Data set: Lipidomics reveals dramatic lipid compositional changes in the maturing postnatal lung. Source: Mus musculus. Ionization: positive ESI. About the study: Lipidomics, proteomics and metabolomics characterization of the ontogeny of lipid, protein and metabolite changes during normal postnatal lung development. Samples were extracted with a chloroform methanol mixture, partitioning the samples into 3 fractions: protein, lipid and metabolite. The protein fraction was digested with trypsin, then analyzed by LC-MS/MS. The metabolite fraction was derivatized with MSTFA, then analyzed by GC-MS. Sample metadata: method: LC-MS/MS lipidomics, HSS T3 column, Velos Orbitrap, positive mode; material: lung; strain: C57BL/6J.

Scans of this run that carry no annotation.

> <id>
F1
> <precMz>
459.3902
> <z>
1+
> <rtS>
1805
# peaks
mz[134.1299]=4.44
mz[165.0587]=8.92
mz[174.9236]=26.44
mz[197.1374]=4.03
mz[268.9576]=5.97
mz[309.3095]=5.02
mz[326.2295]=6.19
mz[328.1996]=5.80
mz[329.2318]=8.80
mz[342.0768]=4.48
mz[347.2243]=5.65
mz[381.0237]=5.26
mz[394.4379]=4.47
mz[396.3363]=10.66
mz[397.3770]=9.10
mz[399.2115]=45.09
mz[400.3419]=17.26
mz[401.1515]=31.47
mz[402.0851]=10.89
mz[403.1494]=100.00
mz[414.3335]=15.41
mz[416.9319]=6.11
mz[418.9530]=5.47
mz[423.3457]=5.34
mz[425.3370]=6.06
mz[427.2799]=13.71
mz[441.2770]=52.73
mz[442.3272]=25.22
mz[443.4345]=9.05
END

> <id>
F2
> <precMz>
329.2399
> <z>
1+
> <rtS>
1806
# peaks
mz[113.1442]=5.02
mz[137.1232]=7.01
mz[174.9589]=7.53
mz[176.9222]=4.02
mz[187.1402]=6.40
mz[197.1096]=13.29
mz[209.0928]=5.70
mz[250.9580]=62.31
mz[253.0116]=100.00
mz[253.9426]=5.10
mz[255.1815]=9.79
mz[268.2589]=5.19
mz[283.1953]=7.85
mz[284.2437]=7.80
mz[286.0850]=5.77
mz[295.2643]=7.47
mz[311.1447]=82.64
mz[312.2243]=14.87
mz[320.1805]=25.48
END

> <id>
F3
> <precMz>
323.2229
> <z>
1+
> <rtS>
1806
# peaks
mz[111.1137]=4.08
mz[123.1133]=6.05
mz[151.0637]=6.17
mz[154.0005]=4.80
mz[173.0436]=4.11
mz[192.1089]=4.67
mz[207.2351]=5.25
mz[245.1778]=6.51
mz[249.1657]=5.93
mz[253.1450]=4.53
mz[263.1099]=17.20
mz[265.2009]=4.66
mz[266.2845]=7.27
mz[269.2130]=4.32
mz[277.0855]=7.39
mz[278.0478]=4.66
mz[279.1930]=7.14
mz[281.2972]=7.32
mz[287.2779]=8.81
mz[291.2125]=36.11
mz[293.1977]=4.72
mz[305.1566]=100.00
mz[306.2010]=16.74
END

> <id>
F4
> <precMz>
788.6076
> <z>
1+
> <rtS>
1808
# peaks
mz[183.9735]=100.00
mz[184.9081]=6.53
mz[505.2343]=4.47
mz[603.5038]=45.80
mz[641.5125]=4.76
mz[646.5137]=4.71
mz[647.5806]=4.53
mz[729.4994]=8.89
mz[770.5259]=20.63
END

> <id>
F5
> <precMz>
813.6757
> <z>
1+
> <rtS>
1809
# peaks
mz[184.0326]=100.00
mz[185.1325]=4.17
mz[505.2180]=6.77
mz[627.5752]=7.78
mz[628.5626]=64.70
mz[728.6660]=4.22
mz[754.6130]=7.19
mz[795.6239]=28.42
mz[796.6061]=11.90
END

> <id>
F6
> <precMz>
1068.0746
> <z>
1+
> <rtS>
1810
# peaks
mz[112.0751]=100.00
mz[576.0784]=42.60
mz[604.0729]=87.94
END

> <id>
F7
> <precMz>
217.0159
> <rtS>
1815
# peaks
mz[111.1221]=12.34
mz[116.0871]=6.46
mz[121.0677]=10.72
mz[155.0209]=32.40
mz[155.9911]=4.04
mz[156.9872]=100.00
mz[158.0223]=80.62
mz[158.9677]=12.46
mz[160.0894]=13.77
mz[172.1106]=23.18
mz[173.1122]=42.16
mz[175.1167]=48.39
mz[176.0725]=11.27
mz[184.1685]=7.33
mz[185.1841]=11.69
mz[188.0080]=4.69
mz[188.9296]=19.68
mz[199.1450]=73.10
END

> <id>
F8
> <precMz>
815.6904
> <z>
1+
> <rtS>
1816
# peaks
mz[183.9613]=100.00
mz[184.8726]=6.66
mz[381.2152]=7.32
mz[455.2110]=6.64
mz[457.2131]=31.47
mz[458.2177]=5.39
mz[479.2652]=39.84
mz[480.3200]=8.37
mz[481.3329]=9.05
mz[505.2040]=5.86
mz[629.6304]=5.85
mz[630.6356]=50.59
mz[674.0164]=4.21
mz[756.6017]=7.21
mz[757.5582]=6.90
mz[797.6771]=46.53
mz[798.6038]=13.17
END

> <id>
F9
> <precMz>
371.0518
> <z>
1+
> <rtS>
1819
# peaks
mz[129.0449]=6.07
mz[147.0172]=4.17
mz[195.0113]=28.56
mz[241.1060]=7.44
mz[259.1497]=13.00
mz[268.7535]=4.78
mz[294.9738]=16.21
mz[311.2169]=34.50
mz[312.2481]=12.59
mz[329.0009]=100.00
mz[353.0809]=32.74
mz[353.9854]=4.59
mz[355.1255]=11.32
END

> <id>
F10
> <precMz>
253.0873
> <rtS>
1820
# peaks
mz[138.0691]=29.76
mz[139.1299]=4.83
mz[178.0989]=16.24
mz[194.1149]=4.95
mz[195.0466]=15.64
mz[196.1068]=79.05
mz[210.1382]=4.26
mz[211.0021]=18.95
mz[217.2626]=5.27
mz[221.1454]=4.70
mz[235.1655]=100.00
mz[236.1634]=37.57
END

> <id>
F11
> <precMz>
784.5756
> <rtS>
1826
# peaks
mz[183.9932]=100.00
mz[184.9280]=7.26
mz[186.0163]=4.01
mz[599.5580]=9.54
mz[601.5851]=6.46
mz[643.4377]=9.81
mz[725.4006]=33.01
mz[726.4677]=5.76
mz[766.4987]=14.31
mz[767.4386]=4.53
END

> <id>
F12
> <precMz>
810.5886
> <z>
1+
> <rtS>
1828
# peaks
mz[183.9724]=100.00
mz[184.8487]=5.57
mz[409.1589]=4.36
mz[526.2763]=5.08
mz[625.5806]=26.07
mz[627.5389]=12.54
mz[669.5948]=10.46
mz[751.6384]=58.45
mz[752.6412]=10.03
mz[792.5106]=19.60
mz[793.4171]=6.48
END

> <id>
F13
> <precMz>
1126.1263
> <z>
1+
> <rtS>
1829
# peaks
mz[296.0727]=14.89
mz[478.3169]=14.55
mz[498.4391]=90.62
mz[499.3752]=56.51
mz[573.4619]=20.65
mz[601.4605]=16.78
mz[720.5040]=18.89
mz[745.5820]=14.43
mz[755.2654]=12.70
mz[795.8286]=12.48
mz[819.5338]=89.38
mz[820.4655]=16.35
mz[841.6211]=62.70
mz[842.6143]=81.04
mz[870.5864]=14.54
mz[882.2166]=18.86
mz[941.9440]=35.21
mz[943.5315]=12.57
mz[949.6975]=18.05
mz[951.7051]=26.47
mz[977.4507]=12.97
mz[984.0164]=100.00
mz[993.7485]=15.29
mz[996.7363]=23.34
mz[1001.9835]=17.30
mz[1018.0061]=13.72
mz[1027.6267]=22.36
mz[1039.6360]=15.96
mz[1041.6820]=38.63
mz[1066.5630]=28.99
mz[1067.7932]=35.80
mz[1068.7773]=15.99
mz[1090.3832]=15.07
mz[1106.3892]=13.67
mz[1108.6956]=51.21
mz[1109.7905]=12.49
END

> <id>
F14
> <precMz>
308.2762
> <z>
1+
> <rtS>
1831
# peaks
mz[138.1630]=16.76
mz[139.0929]=17.52
mz[155.1668]=6.19
mz[178.1099]=12.83
mz[179.1659]=16.59
mz[181.0652]=4.08
mz[210.2506]=5.24
mz[211.1666]=9.23
mz[236.1762]=72.71
mz[237.1971]=4.45
mz[245.0618]=4.31
mz[248.2439]=16.04
mz[249.1459]=8.08
mz[250.1836]=28.25
mz[251.1673]=100.00
mz[263.1851]=5.56
mz[280.3284]=5.04
mz[290.1219]=34.38
mz[291.2380]=25.56
mz[305.2989]=4.14
END

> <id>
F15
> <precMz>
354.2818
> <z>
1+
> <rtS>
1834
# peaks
mz[103.0419]=100.00
mz[175.0566]=74.22
mz[336.3219]=9.61
mz[337.2152]=36.77
END

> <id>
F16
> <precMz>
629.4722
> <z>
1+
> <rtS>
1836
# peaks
mz[157.0295]=7.58
mz[184.1052]=8.88
mz[195.0714]=7.61
mz[216.9222]=7.74
mz[267.1318]=7.51
mz[315.2567]=7.09
mz[341.2409]=9.33
mz[345.0346]=14.59
mz[377.2690]=8.84
mz[435.2166]=7.14
mz[441.2583]=9.72
mz[470.9644]=10.76
mz[506.7031]=7.98
mz[521.4189]=11.66
mz[523.5363]=10.20
mz[544.6472]=13.63
mz[547.4785]=8.43
mz[548.3105]=16.16
mz[553.1575]=8.75
mz[558.2944]=8.09
mz[569.5505]=22.43
mz[570.3112]=12.22
mz[571.3031]=14.83
mz[574.2620]=8.88
mz[577.2981]=8.11
mz[582.2872]=9.12
mz[584.3973]=10.20
mz[585.1674]=12.73
mz[587.0131]=14.80
mz[593.4782]=10.89
mz[594.3310]=11.05
mz[597.4711]=9.61
mz[611.6190]=100.00
mz[612.5804]=52.65
mz[613.5284]=8.95
mz[620.3103]=7.14
END

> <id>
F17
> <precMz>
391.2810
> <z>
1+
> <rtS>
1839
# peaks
mz[71.0884]=12.36
mz[99.1261]=4.07
mz[113.1370]=38.67
mz[141.0778]=8.12
mz[148.9937]=92.72
mz[167.0210]=17.13
mz[233.0015]=25.02
mz[260.9978]=36.52
mz[279.1461]=100.00
mz[289.2172]=11.63
mz[373.2795]=10.83
mz[374.3017]=7.41
END

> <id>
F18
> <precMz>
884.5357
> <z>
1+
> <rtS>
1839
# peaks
mz[97.1015]=4.47
mz[98.0186]=4.56
mz[98.9650]=4.85
mz[104.1067]=6.23
mz[124.9743]=4.96
mz[146.9798]=5.69
mz[160.9247]=5.13
mz[184.0716]=100.00
mz[239.9962]=4.80
mz[242.2412]=5.08
mz[281.9523]=4.50
mz[305.1194]=4.62
mz[317.0695]=5.49
mz[477.4927]=4.70
mz[483.1807]=7.28
mz[509.1980]=13.79
mz[527.2071]=9.43
mz[527.6210]=6.05
mz[531.4458]=5.26
mz[531.4800]=4.92
mz[629.7863]=5.10
mz[797.5001]=32.79
END

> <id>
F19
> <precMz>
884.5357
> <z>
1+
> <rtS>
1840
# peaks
mz[183.9919]=10.77
mz[371.0436]=5.55
mz[481.2229]=7.89
mz[483.2057]=21.14
mz[509.1960]=43.29
mz[544.7386]=9.44
mz[579.5083]=5.34
mz[601.4073]=12.85
mz[618.4985]=5.62
mz[622.4410]=6.25
mz[624.4982]=5.44
mz[630.4408]=7.90
mz[656.3944]=5.64
mz[680.4121]=7.50
mz[684.2593]=8.06
mz[685.2367]=12.46
mz[690.6063]=8.31
mz[699.6085]=35.42
mz[730.0619]=5.92
mz[736.5383]=5.28
mz[756.7620]=9.67
mz[763.4230]=7.07
mz[786.7184]=6.89
mz[797.5105]=100.00
mz[798.4453]=27.03
mz[800.2163]=10.88
mz[810.6322]=11.97
mz[821.5645]=7.14
mz[825.4164]=14.70
mz[826.4954]=10.93
mz[840.6636]=10.32
mz[841.3217]=7.46
mz[846.2408]=11.20
mz[848.4883]=7.26
mz[866.5209]=49.83
mz[867.6315]=19.09
END

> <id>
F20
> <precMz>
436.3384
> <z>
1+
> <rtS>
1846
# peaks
mz[98.9835]=60.25
mz[100.1114]=100.00
mz[149.0214]=7.59
mz[166.8418]=6.42
mz[184.0714]=7.42
mz[196.0972]=7.10
mz[196.1683]=7.75
mz[282.9208]=6.77
mz[350.9306]=6.60
mz[353.7490]=6.88
mz[364.1267]=6.23
mz[388.1294]=6.82
mz[418.4026]=17.59
END

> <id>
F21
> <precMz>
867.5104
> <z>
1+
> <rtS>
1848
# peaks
mz[183.9799]=4.53
mz[297.1658]=4.52
mz[311.3803]=6.64
mz[385.1969]=100.00
mz[386.2250]=4.72
mz[411.4023]=6.25
mz[483.1992]=20.48
mz[681.5625]=8.23
mz[682.5685]=30.42
mz[695.4434]=21.97
mz[726.5135]=5.36
mz[769.5020]=15.12
mz[775.4238]=9.47
mz[779.4580]=5.62
mz[782.6537]=8.01
mz[807.7058]=7.34
mz[808.5850]=9.72
mz[809.5671]=8.94
mz[824.5554]=4.12
mz[831.4655]=7.28
mz[848.7911]=4.26
mz[849.5581]=59.91
mz[850.6355]=7.72
END

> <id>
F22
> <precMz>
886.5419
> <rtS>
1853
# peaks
mz[102.1274]=4.01
mz[104.1067]=5.89
mz[174.1348]=4.97
mz[184.0717]=100.00
mz[207.9970]=6.31
mz[230.2238]=4.20
mz[272.0808]=4.73
mz[298.9636]=4.61
mz[345.7808]=4.33
mz[359.2527]=5.32
mz[406.7343]=4.52
mz[409.4461]=4.69
mz[472.7502]=4.72
mz[483.1862]=6.88
mz[494.5865]=5.24
mz[509.2022]=8.91
mz[512.2670]=5.75
mz[653.8630]=4.28
mz[733.8033]=5.14
mz[812.4048]=6.54
mz[878.4882]=4.78
END

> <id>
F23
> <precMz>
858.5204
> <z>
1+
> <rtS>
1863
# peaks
mz[184.0475]=47.36
mz[207.9073]=6.63
mz[284.1599]=5.22
mz[498.1263]=5.27
mz[505.4655]=5.40
mz[507.3262]=7.10
mz[509.3348]=7.53
mz[561.6978]=7.54
mz[598.5436]=5.57
mz[602.3916]=21.19
mz[651.6662]=14.76
mz[655.6960]=5.24
mz[666.2746]=5.62
mz[672.5989]=12.46
mz[673.5964]=100.00
mz[674.5798]=8.38
mz[717.5857]=7.40
mz[738.2009]=5.56
mz[745.5416]=5.37
mz[755.3070]=10.54
mz[756.4203]=5.54
mz[759.2959]=6.96
mz[760.5681]=8.09
mz[771.4961]=71.73
mz[773.4945]=6.33
mz[777.1284]=4.64
mz[790.6652]=4.52
mz[798.6951]=14.23
mz[799.6243]=19.21
mz[800.5935]=5.56
mz[814.5356]=6.97
mz[822.4814]=11.58
mz[823.8735]=10.61
mz[828.0281]=4.74
mz[840.5381]=68.12
mz[841.3942]=7.53
END

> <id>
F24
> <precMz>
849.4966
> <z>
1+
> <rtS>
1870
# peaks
mz[277.0887]=5.73
mz[293.2372]=5.89
mz[311.2262]=27.95
mz[314.3592]=6.34
mz[347.1737]=5.96
mz[385.2687]=100.00
mz[386.0512]=12.05
mz[439.4715]=8.24
mz[443.3211]=5.77
mz[473.5284]=5.76
mz[618.4408]=6.64
mz[621.5366]=8.53
mz[633.7778]=9.53
mz[663.4152]=6.97
mz[664.7950]=5.96
mz[666.6167]=8.33
mz[695.9161]=11.50
mz[719.4218]=6.20
mz[725.4569]=6.23
mz[729.6967]=9.90
mz[757.5471]=10.47
mz[763.3071]=16.53
mz[764.4723]=8.50
mz[775.4805]=9.90
mz[776.4177]=7.25
mz[786.7019]=8.17
mz[787.8856]=8.89
mz[789.7812]=17.54
mz[790.6313]=24.27
mz[793.4636]=11.11
mz[805.4738]=16.33
mz[811.8347]=6.08
mz[815.3326]=10.48
mz[816.5936]=6.46
mz[831.4813]=63.28
mz[832.4454]=19.64
END

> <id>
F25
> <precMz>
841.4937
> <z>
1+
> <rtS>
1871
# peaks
mz[183.9656]=23.34
mz[359.3531]=8.15
mz[360.2076]=10.39
mz[385.3669]=11.15
mz[386.2501]=11.68
mz[504.3955]=5.52
mz[506.3876]=4.02
mz[508.4031]=4.10
mz[656.7585]=9.14
mz[657.6172]=100.00
mz[670.3956]=13.29
mz[701.5699]=5.65
mz[726.4122]=4.03
mz[744.5179]=5.72
mz[750.5205]=4.28
mz[768.5336]=4.58
mz[782.5415]=12.48
mz[783.6233]=5.70
mz[798.5594]=5.83
mz[806.5024]=5.07
mz[824.6490]=48.73
END

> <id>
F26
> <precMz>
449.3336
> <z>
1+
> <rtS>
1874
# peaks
mz[112.9740]=4.72
mz[142.1304]=5.27
mz[164.1453]=5.69
mz[169.0233]=5.72
mz[174.0365]=4.93
mz[183.0091]=5.59
mz[193.0910]=4.76
mz[204.1045]=6.76
mz[237.2097]=5.72
mz[255.2385]=4.60
mz[265.2053]=7.06
mz[267.0213]=4.79
mz[276.2069]=5.75
mz[290.1055]=16.76
mz[291.2096]=6.66
mz[309.1305]=9.63
mz[313.2955]=5.43
mz[321.3162]=5.27
mz[325.2447]=4.58
mz[368.4276]=5.35
mz[375.2646]=11.90
mz[378.3646]=7.90
mz[386.4025]=15.34
mz[389.1261]=36.21
mz[390.3798]=12.30
mz[391.3307]=11.15
mz[393.1436]=7.43
mz[394.9913]=5.99
mz[403.3004]=18.55
mz[404.2744]=19.29
mz[405.3551]=5.85
mz[413.3390]=15.71
mz[430.7166]=23.30
mz[431.3755]=100.00
mz[432.3170]=42.33
mz[433.1768]=20.28
END

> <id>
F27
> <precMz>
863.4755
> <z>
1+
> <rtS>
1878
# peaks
mz[381.2591]=5.83
mz[407.2503]=8.62
mz[479.1986]=52.00
mz[487.1145]=6.07
mz[505.2445]=100.00
mz[845.4620]=20.43
END

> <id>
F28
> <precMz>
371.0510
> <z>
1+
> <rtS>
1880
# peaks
mz[129.0883]=4.32
mz[146.9800]=7.03
mz[194.9829]=29.49
mz[241.1701]=8.02
mz[259.0446]=21.55
mz[286.9504]=4.23
mz[294.9900]=14.11
mz[311.1621]=22.00
mz[313.1332]=4.37
mz[328.9610]=100.00
mz[329.9725]=4.41
mz[353.0518]=34.47
mz[355.0579]=15.59
END

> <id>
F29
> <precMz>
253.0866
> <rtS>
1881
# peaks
mz[138.0806]=29.49
mz[178.1663]=15.95
mz[195.1227]=13.72
mz[196.1139]=64.84
mz[197.0711]=4.11
mz[211.0782]=17.33
mz[217.1870]=5.90
mz[221.2391]=5.18
mz[235.1447]=100.00
mz[236.1276]=40.21
END

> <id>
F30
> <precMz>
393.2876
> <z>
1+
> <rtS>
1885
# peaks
mz[113.0767]=31.05
mz[114.1455]=20.87
mz[121.1647]=6.00
mz[135.0537]=4.70
mz[148.9367]=75.39
mz[150.0270]=76.22
mz[150.9466]=39.89
mz[167.0605]=17.50
mz[167.9875]=11.99
mz[168.9266]=15.01
mz[175.0992]=6.48
mz[189.1490]=4.36
mz[235.1372]=4.50
mz[261.0704]=11.20
mz[262.1629]=13.33
mz[263.1377]=16.16
mz[278.8741]=11.11
mz[280.0752]=68.12
mz[281.1382]=100.00
mz[293.2810]=4.77
mz[301.1693]=20.80
mz[319.2517]=49.93
mz[333.3018]=46.78
mz[334.3211]=8.20
mz[335.2251]=12.22
mz[336.2806]=6.74
mz[357.3944]=7.07
mz[361.3576]=9.77
mz[363.2890]=6.41
mz[375.2834]=58.94
mz[376.3799]=21.63
END
